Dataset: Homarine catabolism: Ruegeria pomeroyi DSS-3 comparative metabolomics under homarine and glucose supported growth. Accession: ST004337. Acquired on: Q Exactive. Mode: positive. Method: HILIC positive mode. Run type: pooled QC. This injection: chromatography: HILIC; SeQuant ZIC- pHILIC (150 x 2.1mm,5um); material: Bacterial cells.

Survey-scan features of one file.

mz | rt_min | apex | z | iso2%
607.7408 | 7.78 | 2.2e4 | - | -
128.0707 | 7.78 | 2.2e4 | - | -
114.9867 | 7.79 | 3.6e4 | - | -
124.4600 | 7.79 | 2.1e4 | - | -
126.1044 | 7.79 | 1.4e5 | - | -
119.1262 | 7.80 | 8.5e4 | - | -
205.0972 | 7.80 | 6.5e4 | - | -
123.7415 | 7.80 | 2.9e4 | - | -
124.4601 | 7.80 | 2.8e4 | - | -
141.0657 | 7.80 | 2.1e4 | - | -
179.1622 | 7.80 | 2.0e4 | - | -
307.0436 | 7.80 | 2.0e4 | - | -
191.0893 | 7.80 | 9.5e4 | - | -
199.0375 | 7.81 | 5.4e4 | - | -
157.1699 | 7.81 | 3.5e4 | - | -
126.1044 | 7.81 | 1.4e5 | - | -
60.0581 | 7.81 | 5.5e4 | - | -
162.1103 | 7.81 | 5.3e4 | - | -
159.0916 | 7.81 | 3.4e4 | - | -
603.7449 | 7.81 | 2.3e4 | - | -
275.1751 | 7.81 | 2.1e4 | - | -
310.8896 | 7.82 | 2.5e4 | - | -
106.0528 | 7.82 | 3.1e4 | - | -
605.7429 | 7.82 | 2.5e4 | - | -
117.1138 | 7.82 | 2.2e4 | - | -
116.9848 | 7.83 | 3.7e4 | - | -
123.1170 | 7.83 | 2.0e4 | - | -
81.0453 | 7.85 | 7.1e4 | - | -
133.0720 | 7.85 | 2.6e4 | - | -
208.1158 | 7.86 | 1.0e5 | - | -
269.0878 | 7.86 | 1.0e5 | 1 | -
568.2962 | 7.87 | 1.1e5 | - | -
87.0922 | 7.87 | 1.0e5 | - | -
312.8875 | 7.87 | 2.1e4 | - | -
291.0697 | 7.88 | 6.6e4 | - | -
152.0565 | 7.89 | 3.0e4 | - | -
126.1046 | 7.89 | 6.1e4 | - | -
100.1125 | 7.90 | 1.2e5 | - | -
85.1327 | 7.91 | 1.2e5 | - | -
95.0608 | 7.91 | 9.9e4 | - | -
138.0548 | 7.91 | 6.9e4 | - | -
126.1022 | 7.91 | 6.8e4 | - | -
268.1037 | 7.91 | 6.6e4 | - | -
97.0844 | 7.91 | 5.8e4 | - | -
109.0763 | 7.91 | 4.9e4 | - | -
117.1024 | 7.91 | 4.6e4 | - | -
202.1802 | 7.91 | 4.5e4 | - | -
127.0866 | 7.91 | 4.0e4 | - | -
129.1024 | 7.91 | 3.9e4 | - | -
140.0817 | 7.91 | 3.8e4 | - | -
320.1704 | 7.91 | 3.7e4 | - | -
117.0661 | 7.91 | 3.6e4 | - | -
115.0868 | 7.91 | 3.4e4 | - | -
99.0921 | 7.91 | 3.3e4 | - | -
122.0716 | 7.91 | 2.9e4 | - | -
609.3228 | 7.91 | 2.4e4 | - | -
150.1025 | 7.91 | 2.1e4 | - | -
106.0528 | 7.95 | 2.1e4 | - | -
81.0453 | 7.96 | 7.7e4 | - | -
139.0501 | 7.98 | 7.0e4 | - | -
175.1077 | 8.03 | 1.4e5 | - | -
123.0554 | 8.03 | 3.9e4 | - | -
142.0800 | 8.03 | 2.5e4 | - | -
124.0870 | 8.04 | 2.6e4 | - | -
178.0722 | 8.05 | 2.0e4 | - | -
140.1459 | 8.06 | 2.6e4 | - | -
106.0528 | 8.07 | 2.8e4 | - | -
93.1377 | 8.09 | 1.1e5 | 1 | -
123.0998 | 8.09 | 1.1e5 | - | -
138.1364 | 8.10 | 1.2e5 | - | -
158.0811 | 8.11 | 3.8e4 | - | -
92.1314 | 8.12 | 3.4e4 | - | -
137.1301 | 8.12 | 3.2e4 | - | -
140.1459 | 8.12 | 3.0e4 | - | -
140.8712 | 8.13 | 2.4e4 | - | -
111.0919 | 8.14 | 9.8e4 | - | -
97.0764 | 8.14 | 9.6e4 | - | -
568.2958 | 8.14 | 6.3e4 | - | -
97.0843 | 8.14 | 4.3e4 | - | -
138.0549 | 8.14 | 4.2e4 | - | -
117.1024 | 8.14 | 3.8e4 | - | -
109.0763 | 8.14 | 3.5e4 | - | -
117.0661 | 8.14 | 3.2e4 | - | -
268.1038 | 8.14 | 3.1e4 | - | -
129.1023 | 8.14 | 3.0e4 | - | -
202.1800 | 8.14 | 2.6e4 | - | -
115.0868 | 8.14 | 2.2e4 | - | -
122.0714 | 8.14 | 2.0e4 | - | -
123.0998 | 8.16 | 1.0e5 | - | -
140.1459 | 8.17 | 2.0e4 | - | -
100.0761 | 8.19 | 9.6e4 | - | -
139.0501 | 8.20 | 8.4e4 | - | -
88.0762 | 8.22 | 1.3e5 | - | -
124.8974 | 8.23 | 8.6e4 | - | -
126.8953 | 8.24 | 9.0e4 | - | -
126.1026 | 8.25 | 1.6e5 | - | -
102.0665 | 8.25 | 1.6e5 | - | -
89.0714 | 8.25 | 1.6e5 | - | -
117.0660 | 8.25 | 1.5e5 | - | -
117.0485 | 8.25 | 1.5e5 | - | -
117.1024 | 8.25 | 1.4e5 | - | -
75.0559 | 8.25 | 1.2e5 | - | -
115.0868 | 8.25 | 1.2e5 | - | -
127.0866 | 8.25 | 1.1e5 | - | -
129.1022 | 8.25 | 1.0e5 | - | -
106.0865 | 8.25 | 1.0e5 | - | -
113.0711 | 8.25 | 1.0e5 | - | -
99.0557 | 8.25 | 9.8e4 | - | -
90.0918 | 8.25 | 9.6e4 | - | -
97.9917 | 8.25 | 9.5e4 | - | -
99.0920 | 8.25 | 8.6e4 | - | -
89.0350 | 8.25 | 8.3e4 | - | -
76.0763 | 8.25 | 8.0e4 | - | -
69.0454 | 8.25 | 7.6e4 | - | -
112.0871 | 8.25 | 7.2e4 | - | -
176.1393 | 8.25 | 7.2e4 | - | -
113.1075 | 8.25 | 7.1e4 | - | -
140.0817 | 8.25 | 7.0e4 | - | -
182.1532 | 8.25 | 6.3e4 | - | -
128.0818 | 8.25 | 6.1e4 | - | -
114.0664 | 8.25 | 5.8e4 | - | -
100.0509 | 8.25 | 5.6e4 | - | -
119.0824 | 8.25 | 5.2e4 | - | -
126.0663 | 8.25 | 5.1e4 | - | -
102.0342 | 8.25 | 5.0e4 | - | -
138.0548 | 8.25 | 4.9e4 | - | -
97.0843 | 8.25 | 4.8e4 | - | -
129.0658 | 8.25 | 4.5e4 | - | -
122.0714 | 8.25 | 4.0e4 | - | -
88.0510 | 8.25 | 3.9e4 | - | -
154.0974 | 8.25 | 3.7e4 | - | -
268.1038 | 8.25 | 3.6e4 | - | -
123.0404 | 8.25 | 3.5e4 | - | -
202.1801 | 8.25 | 3.5e4 | - | -
109.0763 | 8.25 | 3.5e4 | - | -
132.0767 | 8.25 | 3.3e4 | - | -
169.1082 | 8.25 | 3.1e4 | - | -
110.0715 | 8.25 | 3.0e4 | - | -
105.0662 | 8.25 | 2.8e4 | - | -
138.0662 | 8.25 | 2.5e4 | - | -
156.0767 | 8.25 | 2.5e4 | - | -
102.0553 | 8.25 | 2.4e4 | - | -
130.0611 | 8.25 | 2.3e4 | - | -
168.0689 | 8.25 | 2.3e4 | - | -
84.0561 | 8.25 | 2.2e4 | - | -
172.1086 | 8.25 | 2.2e4 | - | -
161.0920 | 8.25 | 2.2e4 | - | -
170.1287 | 8.25 | 2.2e4 | - | -
320.1702 | 8.25 | 2.1e4 | - | -
92.0711 | 8.25 | 2.0e4 | - | -
147.0764 | 8.25 | 2.0e4 | - | -
150.1024 | 8.25 | 2.0e4 | - | -
145.9854 | 8.28 | 2.0e4 | - | -
139.0501 | 8.29 | 9.5e4 | - | -
335.9849 | 8.29 | 2.4e4 | - | -
337.9827 | 8.29 | 2.4e4 | - | -
72.0814 | 8.29 | 8.5e4 | - | -
261.1209 | 8.29 | 5.0e4 | - | -
100.0761 | 8.30 | 1.0e5 | - | -
176.0916 | 8.30 | 2.5e4 | - | -
235.0804 | 8.30 | 2.3e4 | - | -
120.0656 | 8.31 | 2.1e4 | - | -
135.0845 | 8.31 | 1.9e4 | - | -
316.1880 | 8.31 | 1.9e4 | - | -
106.0528 | 8.32 | 2.4e4 | - | -
236.0727 | 8.32 | 2.0e4 | - | -
138.0912 | 8.38 | 5.4e4 | - | -
139.0501 | 8.44 | 1.1e5 | - | -
250.0508 | 8.44 | 5.1e4 | - | -
141.0658 | 8.45 | 2.6e4 | - | -
159.0763 | 8.47 | 2.6e4 | - | -
266.0746 | 8.49 | 2.5e4 | - | -
191.9989 | 8.50 | 2.0e4 | - | -
292.0354 | 8.50 | 2.9e4 | - | -
80.9484 | 8.53 | 7.8e4 | - | -
96.9222 | 8.53 | 2.1e4 | - | -
142.0800 | 8.54 | 2.2e4 | - | -
117.0485 | 8.55 | 6.3e4 | - | -
82.9454 | 8.56 | 2.9e4 | - | -
244.0928 | 8.57 | 1.2e5 | - | -
226.1073 | 8.58 | 2.7e4 | - | -
245.0957 | 8.61 | 2.1e4 | - | -
106.0528 | 8.62 | 2.3e4 | - | -
72.0814 | 8.66 | 1.5e5 | - | -
142.0800 | 8.66 | 3.0e4 | - | -
150.0267 | 8.67 | 2.8e4 | - | -
224.1279 | 8.67 | 2.5e4 | - | -
60.0581 | 8.69 | 5.9e4 | - | -
218.0625 | 8.69 | 3.7e4 | - | -
283.1262 | 8.69 | 3.9e4 | - | -
98.9845 | 8.69 | 3.3e4 | - | -
208.1331 | 8.70 | 2.2e4 | - | -
200.1119 | 8.70 | 1.0e5 | - | -
258.1173 | 8.70 | 9.7e4 | - | -
125.1303 | 8.71 | 7.6e4 | - | -
331.0826 | 8.71 | 9.7e4 | - | -
117.1137 | 8.72 | 3.7e4 | - | -
139.0581 | 8.72 | 2.8e4 | - | -
113.0325 | 8.72 | 7.8e4 | - | -
127.1399 | 8.72 | 5.4e4 | - | -
256.2633 | 8.72 | 3.1e4 | - | -
106.0528 | 8.72 | 2.4e4 | - | -
153.0903 | 8.72 | 3.7e4 | - | -
142.0800 | 8.72 | 2.2e4 | - | -
229.1990 | 8.73 | 2.5e4 | - | -
203.1024 | 8.73 | 2.1e4 | - | -
216.1067 | 8.73 | 2.3e4 | - | -
100.0761 | 8.74 | 1.0e5 | - | -
178.0393 | 8.74 | 3.1e4 | - | -
171.0489 | 8.74 | 2.9e4 | - | -
170.1003 | 8.74 | 2.0e4 | - | -
280.1832 | 8.75 | 2.1e4 | - | -
185.0758 | 8.76 | 1.2e5 | - | -
157.0580 | 8.76 | 4.0e4 | - | -
309.1006 | 8.77 | 6.0e4 | - | -
213.1071 | 8.77 | 2.5e4 | - | -
196.0804 | 8.77 | 2.6e4 | - | -
198.1124 | 8.77 | 2.1e4 | - | -
250.9877 | 8.77 | 4.1e4 | - | -
170.0648 | 8.78 | 9.1e4 | - | -
213.0939 | 8.78 | 2.2e4 | - | -
141.1133 | 8.78 | 1.2e5 | - | -
187.0438 | 8.78 | 3.5e4 | - | -
79.1253 | 8.78 | 3.0e4 | - | -
106.0527 | 8.78 | 2.2e4 | - | -
244.1178 | 8.80 | 4.1e4 | - | -
339.3449 | 8.80 | 7.1e4 | - | -
147.0915 | 8.80 | 6.6e4 | - | -
120.0809 | 8.80 | 2.5e4 | - | -
193.1335 | 8.80 | 2.0e4 | - | -
186.0598 | 8.80 | 1.4e5 | - | -
296.1321 | 8.80 | 4.0e4 | - | -
190.0498 | 8.81 | 3.7e4 | - | -
142.0801 | 8.81 | 2.6e4 | - | -
157.0971 | 8.81 | 3.9e4 | - | -
262.1479 | 8.82 | 9.6e4 | - | -
106.0526 | 8.82 | 2.0e4 | - | -
148.0968 | 8.84 | 3.2e4 | - | -
128.1434 | 8.84 | 2.1e4 | - | -
195.0878 | 8.85 | 2.4e4 | - | -
142.0800 | 8.86 | 1.4e5 | - | -
111.0919 | 8.86 | 1.0e5 | - | -
97.0764 | 8.86 | 6.2e4 | - | -
103.0869 | 8.86 | 3.8e4 | - | -
85.1327 | 8.86 | 3.0e4 | - | -
117.0661 | 8.86 | 2.5e4 | - | -
69.0454 | 8.86 | 2.4e4 | - | -
117.1024 | 8.86 | 2.3e4 | - | -
320.1702 | 8.86 | 2.1e4 | - | -
168.0689 | 8.86 | 2.0e4 | - | -
160.0967 | 8.86 | 2.0e4 | - | -
122.0812 | 8.87 | 8.3e4 | - | -
128.1433 | 8.87 | 2.2e4 | - | -
106.0527 | 8.89 | 2.5e4 | - | -
391.9602 | 8.90 | 2.0e4 | - | -
129.1023 | 8.94 | 3.8e4 | - | -
128.1434 | 8.95 | 2.9e4 | - | -
166.0723 | 8.95 | 2.2e4 | - | -
106.0528 | 8.96 | 2.2e4 | - | -
106.0528 | 9.01 | 2.2e4 | - | -
142.0800 | 9.01 | 2.0e4 | - | -
130.0863 | 9.02 | 3.2e4 | - | -
90.0554 | 9.06 | 2.7e4 | - | -
313.9829 | 9.07 | 3.6e4 | - | -
128.1434 | 9.07 | 3.4e4 | - | -
106.0527 | 9.08 | 2.2e4 | - | -
218.1020 | 9.12 | 2.4e4 | - | -
106.0528 | 9.16 | 2.5e4 | - | -
277.1390 | 9.21 | 2.3e4 | - | -
224.1279 | 9.21 | 2.2e4 | - | -
142.0800 | 9.21 | 2.1e4 | - | -
181.9987 | 9.22 | 2.2e4 | - | -
106.0528 | 9.23 | 2.5e4 | - | -
123.0805 | 9.24 | 2.3e4 | - | -
213.0938 | 9.25 | 2.1e4 | - | -
115.0504 | 9.25 | 1.9e4 | - | -
131.1624 | 9.28 | 1.2e5 | - | -
389.0559 | 9.28 | 8.8e4 | - | -
71.0377 | 9.28 | 2.6e4 | - | -
786.1626 | 9.29 | 2.3e4 | - | -
141.0004 | 9.30 | 5.3e4 | - | -
133.0607 | 9.30 | 3.2e4 | - | -
500.0542 | 9.30 | 2.5e4 | - | -
390.0539 | 9.31 | 2.0e4 | - | -
60.0581 | 9.31 | 8.8e4 | - | -
877.0686 | 9.31 | 5.1e4 | - | -
366.5484 | 9.32 | 3.3e4 | - | -
144.1018 | 9.33 | 2.3e4 | - | -
875.5674 | 9.33 | 2.1e4 | - | -
77.1096 | 9.33 | 1.4e5 | - | -
88.1126 | 9.33 | 1.2e5 | 1 | -
287.0437 | 9.33 | 1.1e5 | - | -
60.0581 | 9.33 | 8.0e4 | - | -
716.0240 | 9.33 | 5.8e4 | - | -
163.0957 | 9.34 | 3.2e4 | - | -
558.0507 | 9.34 | 2.7e4 | - | -
341.0446 | 9.35 | 5.1e4 | - | -
817.0742 | 9.35 | 1.9e4 | - | -
722.0498 | 9.36 | 2.5e4 | - | -
314.5439 | 9.36 | 2.3e4 | - | -
722.0156 | 9.36 | 3.2e4 | - | -
445.0544 | 9.37 | 8.0e4 | - | -
344.0410 | 9.37 | 6.1e4 | - | -
70.0658 | 9.37 | 1.6e5 | - | -
418.5529 | 9.37 | 7.5e4 | - | -
76.1034 | 9.37 | 5.7e4 | - | -
61.0484 | 9.37 | 3.3e4 | - | -
502.0508 | 9.37 | 2.1e4 | - | -
724.0121 | 9.37 | 2.1e4 | - | -
872.5732 | 9.37 | 2.1e4 | - | -
556.0538 | 9.38 | 1.4e5 | 1 | -
713.5656 | 9.38 | 4.5e4 | - | -
716.5618 | 9.38 | 3.1e4 | - | -
182.0810 | 9.38 | 1.1e5 | - | -
660.0631 | 9.38 | 8.3e4 | - | -
291.1183 | 9.38 | 7.6e4 | - | -
708.0728 | 9.38 | 3.7e4 | - | -
473.5536 | 9.38 | 2.6e4 | - | -
230.0467 | 9.38 | 2.4e4 | - | -
200.0073 | 9.38 | 2.4e4 | - | -
662.0598 | 9.39 | 7.2e4 | - | -
365.5500 | 9.39 | 5.1e4 | - | -
656.0688 | 9.39 | 4.8e4 | - | -
145.0971 | 9.39 | 2.5e4 | - | -
142.0799 | 9.39 | 1.9e4 | - | -
100.0760 | 9.39 | 9.8e4 | - | -
871.0777 | 9.39 | 7.2e4 | - | -
549.0642 | 9.39 | 5.9e4 | - | -
136.0215 | 9.39 | 2.5e4 | - | -
157.0971 | 9.39 | 2.2e4 | - | -
160.1215 | 9.39 | 2.1e4 | - | -
101.0713 | 9.40 | 5.0e4 | - | -
201.0918 | 9.40 | 2.2e4 | - | -
874.5705 | 9.40 | 2.4e4 | - | -
232.0436 | 9.41 | 3.1e4 | - | -
88.1126 | 9.41 | 1.3e5 | - | -
878.0655 | 9.41 | 3.4e4 | 1 | -
120.0956 | 9.41 | 2.1e4 | - | -
553.5578 | 9.42 | 4.5e4 | - | -
109.1014 | 9.42 | 2.1e4 | - | -
337.0509 | 9.42 | 5.7e4 | - | -
160.9847 | 9.42 | 1.9e4 | - | -
283.0496 | 9.42 | 1.1e5 | - | -
554.5561 | 9.42 | 3.5e4 | - | -
611.0540 | 9.42 | 2.3e4 | - | -
312.5467 | 9.43 | 5.0e4 | - | -
161.1993 | 9.43 | 2.0e4 | - | -
875.5693 | 9.43 | 1.9e4 | - | -
419.5515 | 9.43 | 7.1e4 | - | -
339.0480 | 9.44 | 9.9e4 | - | -
152.0565 | 9.44 | 9.4e4 | - | -
136.0756 | 9.44 | 5.1e4 | - | -
90.0611 | 9.44 | 2.0e4 | - | -
449.0485 | 9.44 | 2.8e4 | - | -
819.0712 | 9.44 | 2.7e4 | - | -
610.0549 | 9.44 | 2.3e4 | - | -
442.0593 | 9.44 | 1.1e5 | 1 | -
165.0545 | 9.44 | 2.7e4 | - | -
580.5584 | 9.44 | 1.9e4 | - | -
395.0470 | 9.45 | 9.3e4 | - | -
417.5545 | 9.45 | 5.4e4 | - | -
472.5550 | 9.45 | 2.8e4 | - | -
733.9956 | 9.45 | 2.2e4 | - | -
284.0985 | 9.45 | 9.0e4 | - | -
714.0288 | 9.45 | 3.1e4 | - | -
452.0445 | 9.45 | 2.4e4 | - | -
181.0374 | 9.46 | 1.3e5 | - | -
872.0759 | 9.46 | 9.7e4 | - | -
495.0624 | 9.46 | 5.8e4 | - | -
420.5501 | 9.46 | 5.6e4 | - | -
664.0566 | 9.46 | 4.3e4 | - | -
363.5529 | 9.46 | 2.5e4 | - | -
167.1541 | 9.46 | 2.5e4 | - | -
470.5582 | 9.46 | 1.9e4 | - | -
723.0513 | 9.46 | 6.2e4 | - | -
658.0659 | 9.47 | 8.0e4 | - | -
364.5515 | 9.47 | 4.8e4 | - | -
714.5637 | 9.47 | 3.9e4 | - | -
122.5472 | 9.47 | 2.5e4 | - | -
123.0998 | 9.47 | 1.3e5 | - | -
873.0742 | 9.47 | 1.2e5 | 1 | -
605.0625 | 9.47 | 1.1e5 | - | -
607.0592 | 9.48 | 1.2e5 | - | -
169.0720 | 9.48 | 5.8e4 | - | -
603.0655 | 9.48 | 5.4e4 | - | -
310.5497 | 9.48 | 3.6e4 | - | -
145.0623 | 9.48 | 3.8e4 | - | -
711.5680 | 9.48 | 2.7e4 | - | -
471.5564 | 9.48 | 3.5e4 | - | -
715.5625 | 9.48 | 2.9e4 | - | -
161.0535 | 9.48 | 1.9e4 | - | -
279.1006 | 9.49 | 9.4e4 | - | -
195.1209 | 9.49 | 5.8e4 | - | -
870.0784 | 9.49 | 4.0e4 | - | -
311.5481 | 9.49 | 5.8e4 | - | -
97.0843 | 9.49 | 2.0e4 | - | -
552.5589 | 9.50 | 4.3e4 | - | -
875.0716 | 9.50 | 9.9e4 | 1 | -
608.0582 | 9.50 | 6.9e4 | - | -
550.5614 | 9.50 | 2.8e4 | - | -
